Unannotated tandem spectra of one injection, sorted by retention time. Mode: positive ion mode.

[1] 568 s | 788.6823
184.0709; 1 / 261.2221; 1 / 265.2493; 1 / 313.2403; 1 / 337.2712; 1 / 467.4066; 1 /
489.3917; 6 / 491.4107; 11 / 493.4223; 10 / 515.4053; 5 / 517.4200; 5 / 519.4380; 3 /
521.4517; 2 / 543.4409; 3 / 545.4540; 3 / 547.4649; 2 / 549.4835; 1 / 571.4724; 4 /
573.4840; 7 / 575.4998; 2 / 599.5010; 5 / 601.5220; 5 / 603.5342; 5 / 753.6431; 2 /
771.6447; 8 / 771.7012; 1 / 786.1411; 1 / 786.1748; 1 / 788.6724; 100

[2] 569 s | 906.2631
147.0626; 1 / 207.0263; 1 / 221.0839; 4 / 281.0500; 4 / 281.0659; 1 / 295.0971; 2 /
341.0168; 4 / 341.0433; 1 / 355.0692; 12 / 400.9834; 1 / 415.0353; 2 / 429.0870; 17 /
474.9959; 1 / 503.0988; 1 / 577.1245; 1 / 629.5345; 1 / 651.1566; 1 / 852.5200; 1 /
873.1663; 1 / 889.2087; 1 / 889.2684; 1 / 903.3817; 1 / 906.2557; 100

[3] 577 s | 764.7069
263.2359; 4 / 465.3930; 26 / 467.4082; 100 / 491.4088; 68 / 493.4235; 15 / 495.4404; 5 /
519.4380; 59 / 521.4558; 12 / 547.4710; 65 / 549.4869; 11 / 575.5026; 69 / 577.5184; 10 /
579.5333; 5 / 603.5342; 5 / 747.6508; 4 / 762.2401; 2

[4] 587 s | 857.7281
59.0632; 3 / 323.1015; 1 / 425.3318; 1 / 441.3208; 1 / 537.4667; 1 / 537.4974; 1 /
538.4909; 1 / 552.5179; 1 / 572.4713; 1 / 575.3731; 2 / 579.5283; 1 / 580.5229; 1 /
584.4650; 1 / 601.5041; 1 / 737.3936; 2 / 745.6395; 1 / 761.4969; 1 / 762.5063; 13 /
770.6014; 1 / 772.6402; 3 / 774.5467; 10 / 777.7529; 1 / 785.0401; 1 / 791.5231; 1 /
792.5002; 1 / 792.5520; 11 / 797.4655; 2 / 797.6661; 1 / 797.6951; 1 / 799.6285; 2 /
822.5905; 2 / 822.6116; 3 / 827.6525; 1 / 839.6475; 1 / 840.7065; 2 / 857.7296; 100

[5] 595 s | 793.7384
263.2342; 4 / 313.2748; 3 / 491.4075; 3 / 492.4119; 6 / 493.4211; 12 / 494.4255; 22 /
495.4387; 53 / 496.4410; 97 / 519.4391; 45 / 520.4422; 87 / 521.4537; 9 / 522.4555; 16 /
523.4672; 7 / 524.4715; 11 / 547.4702; 17 / 548.4731; 48 / 549.4897; 5 / 550.4889; 13 /
552.5060; 3 / 575.5015; 29 / 576.5038; 100 / 577.5187; 7 / 578.5173; 22 / 603.5457; 2 /
604.5289; 7 / 758.6678; 2 / 776.6790; 5

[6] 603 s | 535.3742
71.0916; 2 / 197.0791; 31 / 197.1028; 4 / 231.2050; 2 / 237.1167; 2 / 251.0397; 5 /
259.2447; 3 / 307.1078; 4 / 363.1850; 6 / 419.2337; 4 / 475.2953; 11 / 475.3082; 35 /
503.3776; 9 / 517.3736; 7 / 535.3815; 100

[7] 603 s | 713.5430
135.1181; 1 / 177.1599; 2 / 197.0823; 22 / 203.1783; 1 / 245.2326; 4 / 319.1971; 4 /
467.4059; 3 / 496.4727; 7 / 695.5458; 8 / 713.5534; 100

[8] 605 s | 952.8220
100.1111; 4 / 576.5127; 1 / 598.4777; 1 / 621.2809; 1 / 672.5052; 1 / 674.5096; 1 /
845.5149; 1 / 845.5441; 2 / 875.5900; 1 / 935.6908; 1 / 950.0309; 1 / 952.8234; 100

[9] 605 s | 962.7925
100.1148; 8 / 599.5049; 4 / 801.6780; 6 / 877.7028; 100 / 877.7427; 34 / 902.7064; 28 /
902.7504; 18 / 902.7805; 11 / 904.7570; 3 / 927.7853; 22 / 927.8157; 10 / 945.6899; 3 /
945.7902; 37

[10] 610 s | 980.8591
88.1126; 1 / 100.1111; 1 / 102.1285; 8 / 221.0759; 2 / 291.2401; 6 / 549.5164; 1 /
575.4978; 3 / 611.4402; 4 / 655.4819; 11 / 677.6371; 2 / 927.7886; 14 / 945.7664; 2 /
963.6664; 5 / 963.7040; 20 / 963.7348; 48 / 963.7976; 3 / 980.8587; 100

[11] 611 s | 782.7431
481.4232; 3 / 495.4405; 16 / 509.4542; 100 / 523.4694; 78 / 537.4831; 85 / 551.5010; 16 /
565.5191; 12

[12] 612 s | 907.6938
823.0745; 3 / 825.6938; 100 / 907.6978; 53

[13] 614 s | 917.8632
88.1133; 100 / 89.1165; 9 / 325.2157; 12 / 575.3761; 5 / 605.5468; 6 / 606.5569; 8 /
613.4870; 4 / 615.4915; 7 / 637.4175; 5 / 639.4965; 9 / 661.4104; 6 / 827.6660; 6 /
851.7118; 12 / 851.7400; 4 / 857.7145; 4

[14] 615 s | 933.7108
851.7108; 100 / 928.7446; 4 / 928.7738; 3

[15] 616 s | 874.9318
261.2193; 2 / 262.2235; 2 / 263.2350; 3 / 264.2393; 2 / 573.4835; 10 / 574.4899; 29 /
575.4973; 58 / 576.5052; 88 / 577.5086; 100 / 578.5205; 21 / 579.5243; 23 / 599.5020; 16 /
600.5056; 59 / 601.5091; 75 / 602.5206; 10 / 603.5238; 14 / 605.5437; 2 / 839.7333; 12 /
857.7489; 73 / 871.9814; 4

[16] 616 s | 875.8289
573.4828; 4 / 574.4865; 16 / 575.4919; 45 / 576.5018; 69 / 577.5087; 100 / 578.5106; 79 /
579.5231; 24 / 580.5253; 18 / 599.4972; 5 / 600.5017; 34 / 601.5080; 64 / 602.5106; 61 /
603.5261; 9 / 604.5297; 9 / 605.5312; 3 / 840.7352; 10 / 858.7515; 77 / 872.9841; 4

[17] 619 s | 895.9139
88.1115; 45 / 89.1157; 21 / 551.4874; 27 / 577.3707; 14 / 593.8417; 55 / 830.6379; 82 /
830.6887; 65 / 839.7073; 33 / 839.7285; 74 / 860.6673; 100 / 860.7060; 67

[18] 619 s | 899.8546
261.2211; 3 / 263.2354; 3 / 337.2722; 2 / 339.2882; 3 / 575.4989; 9 / 576.5065; 15 /
578.5179; 3 / 597.4855; 5 / 598.4880; 9 / 599.5010; 47 / 600.5040; 87 / 601.5164; 57 /
602.5189; 100 / 603.5314; 15 / 604.5344; 29 / 625.5153; 7 / 626.5192; 17 / 628.5342; 3 /
864.7495; 10 / 882.7591; 81 / 896.9190; 4

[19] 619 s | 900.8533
263.2344; 3 / 551.4966; 2 / 575.4974; 5 / 576.5010; 11 / 577.5070; 11 / 578.5142; 3 /
596.8511; 6 / 597.8657; 3 / 598.4915; 8 / 599.4965; 28 / 600.5023; 68 / 601.5089; 100 /
602.5188; 87 / 603.5229; 100 / 604.5330; 23 / 605.5366; 24 / 625.5138; 3 / 626.5162; 13 /
627.5214; 16 / 865.7524; 11 / 883.7598; 99 / 897.9241; 3

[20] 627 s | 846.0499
221.0910; 55 / 281.0449; 46 / 369.1311; 100 / 573.4925; 44 / 660.6030; 24

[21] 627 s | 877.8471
575.4988; 14 / 576.5031; 49 / 577.5090; 91 / 578.5136; 100 / 579.5231; 76 / 580.5259; 58 /
601.5168; 8 / 602.5186; 35 / 603.5231; 73 / 604.5264; 67 / 605.5383; 6 / 606.5419; 6 /
842.7522; 5 / 860.7657; 31 / 874.9933; 4

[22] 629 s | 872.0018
537.4951; 95 / 537.5170; 24 / 597.4796; 50 / 601.5333; 100 / 829.8328; 29 / 853.8626; 89 /
854.7206; 30

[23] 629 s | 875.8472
263.2355; 3 / 313.2716; 3 / 551.5000; 5 / 552.5040; 8 / 573.4862; 8 / 574.4896; 15 /
575.5015; 58 / 576.5045; 98 / 577.5167; 55 / 578.5195; 92 / 579.5315; 5 / 580.5345; 9 /
601.5167; 53 / 602.5201; 100 / 603.5328; 6 / 604.5344; 12 / 840.7499; 7 / 858.7597; 33 /
872.9915; 5

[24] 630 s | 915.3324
609.8622; 5 / 610.8707; 44 / 611.8776; 46 / 612.8826; 30 / 613.8882; 12 / 614.8918; 1 /
912.4115; 1 / 915.3304; 100

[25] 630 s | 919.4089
612.8842; 6 / 613.8888; 64 / 614.8923; 100 / 615.8956; 10

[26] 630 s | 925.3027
201.1580; 1 / 269.2270; 1 / 287.2338; 1 / 313.2497; 2 / 337.2721; 1 / 339.2909; 1 /
341.2978; 1 / 342.3069; 2 / 577.5156; 11 / 578.5200; 10 / 603.5321; 10 / 604.5330; 9 /
605.5381; 1 / 606.5497; 2 / 613.8894; 2 / 614.8943; 3 / 623.5005; 3 / 624.5060; 4 /
625.5139; 4 / 625.5399; 2 / 626.5147; 5 / 627.5334; 2 / 628.5378; 3 / 635.8558; 1 /
651.5167; 1 / 651.5396; 1 / 652.5216; 2 / 652.5435; 1 / 907.7665; 2 / 907.7924; 1 /
908.7771; 6 / 919.3391; 1 / 922.3409; 1 / 925.3123; 100

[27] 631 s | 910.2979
562.5471; 1 / 593.2852; 1 / 603.5170; 1 / 604.8226; 1 / 604.8610; 1 / 605.8110; 2 /
605.8431; 11 / 606.8419; 13 / 606.8694; 3 / 607.8536; 17 / 608.8556; 12 / 608.8989; 1 /
609.8644; 12 / 610.8661; 7 / 611.8478; 1 / 611.8713; 4 / 611.9110; 1 / 612.8853; 4 /
613.8958; 1 / 622.5322; 1 / 624.5128; 1 / 626.5214; 1 / 627.5574; 1 / 628.5322; 2 /
651.5273; 3 / 652.5165; 2 / 653.5540; 1 / 817.5150; 2 / 817.5293; 1 / 831.5418; 1 /
892.7772; 2 / 893.7760; 3 / 910.2956; 100

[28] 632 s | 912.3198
203.1814; 1 / 269.2226; 1 / 287.2424; 1 / 313.2553; 1 / 565.5031; 2 / 591.5284; 9 /
606.8361; 1 / 606.8967; 1 / 607.8512; 16 / 608.8596; 20 / 609.8641; 19 / 610.8719; 12 /
611.5014; 1 / 611.8744; 9 / 612.8817; 5 / 613.4979; 1 / 613.5196; 2 / 613.8833; 3 /
615.5238; 1 / 625.4846; 1 / 625.5267; 2 / 627.5306; 2 / 639.5342; 2 / 895.7656; 3 /
909.9201; 1 / 912.3124; 100

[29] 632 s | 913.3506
591.5325; 6 / 592.5353; 8 / 607.8487; 8 / 607.8802; 3 / 608.8569; 78 / 609.8625; 100 /
610.8715; 72 / 611.8770; 51 / 612.8841; 29 / 613.8921; 12 / 614.8923; 3 / 626.5205; 3 /
896.7730; 6 / 910.3926; 3

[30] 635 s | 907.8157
74.0981; 6 / 100.1122; 22 / 337.2719; 4 / 363.2855; 4 / 552.5056; 4 / 585.5372; 3 /
621.4896; 9 / 622.4854; 18 / 622.5132; 4 / 623.4985; 26 / 624.5058; 49 / 625.5137; 7 /
626.5255; 5 / 649.5222; 37 / 650.5198; 100 / 651.5316; 4 / 890.7603; 8 / 904.8602; 4 /
904.9048; 4

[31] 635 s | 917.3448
611.8752; 6 / 612.8834; 67 / 613.8898; 39 / 614.8914; 3 / 917.3427; 100

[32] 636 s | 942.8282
577.5234; 3 / 617.5569; 3 / 643.5484; 2 / 644.5746; 2 / 645.5834; 3 / 855.7873; 6 /
856.7466; 7 / 857.7420; 78 / 882.7421; 10 / 882.7728; 3 / 884.7646; 3 / 925.7730; 2 /
925.8098; 4 / 939.7001; 2 / 942.8256; 100

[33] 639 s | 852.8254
549.4868; 3 / 550.4893; 9 / 551.4991; 28 / 552.5051; 56 / 553.5074; 58 / 577.5163; 23 /
578.5215; 82 / 579.5244; 100 / 580.5365; 5 / 581.5380; 6 / 606.5519; 3 / 607.5579; 5 /
835.7612; 3

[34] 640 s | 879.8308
575.5045; 4 / 576.5058; 19 / 577.5102; 46 / 578.5190; 77 / 579.5253; 100 / 580.5303; 90 /
581.5408; 33 / 582.5424; 24 / 603.5359; 6 / 604.5367; 32 / 605.5407; 65 / 606.5451; 61 /
607.5563; 3 / 608.5621; 2 / 862.7877; 8 / 877.0028; 3

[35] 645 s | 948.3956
88.1120; 1 / 102.1263; 1 / 577.5147; 1 / 600.5086; 1 / 601.5467; 1 / 611.8751; 13 /
612.8812; 11 / 612.9234; 1 / 613.8895; 4 / 614.9005; 1 / 642.9231; 1 / 643.9343; 21 /
644.9368; 21 / 645.9488; 9 / 829.6626; 1 / 829.7032; 2 / 829.7200; 1 / 863.7039; 3 /
863.7437; 14 / 866.7162; 1 / 866.7516; 2 / 890.7208; 1 / 890.7816; 3 / 890.8218; 1 /
931.7842; 2 / 945.3585; 1 / 948.3909; 100

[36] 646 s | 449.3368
59.0617; 35 / 88.1151; 4 / 102.1272; 4 / 413.0135; 13 / 449.3414; 100

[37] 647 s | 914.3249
608.8542; 2 / 609.8647; 24 / 610.8716; 28 / 611.8765; 20 / 612.8873; 12 / 613.8917; 4 /
614.8952; 1 / 829.7302; 1 / 914.3238; 100

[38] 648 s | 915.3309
609.8630; 3 / 610.8710; 32 / 611.8776; 34 / 612.8802; 21 / 613.8885; 7 / 614.8918; 1 /
857.7574; 1 / 915.3313; 100

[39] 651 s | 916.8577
601.5175; 2 / 603.5324; 11 / 611.8768; 13 / 612.8844; 100 / 613.8914; 53 / 614.8926; 4 /
615.5339; 7 / 617.5496; 12 / 619.5673; 8 / 899.8116; 2

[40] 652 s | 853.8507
551.5024; 34 / 552.5059; 61 / 579.5333; 50 / 580.5371; 100

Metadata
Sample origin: Homo sapiens
Study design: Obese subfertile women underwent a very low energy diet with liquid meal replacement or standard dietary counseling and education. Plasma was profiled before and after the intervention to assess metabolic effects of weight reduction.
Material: plasma
Project: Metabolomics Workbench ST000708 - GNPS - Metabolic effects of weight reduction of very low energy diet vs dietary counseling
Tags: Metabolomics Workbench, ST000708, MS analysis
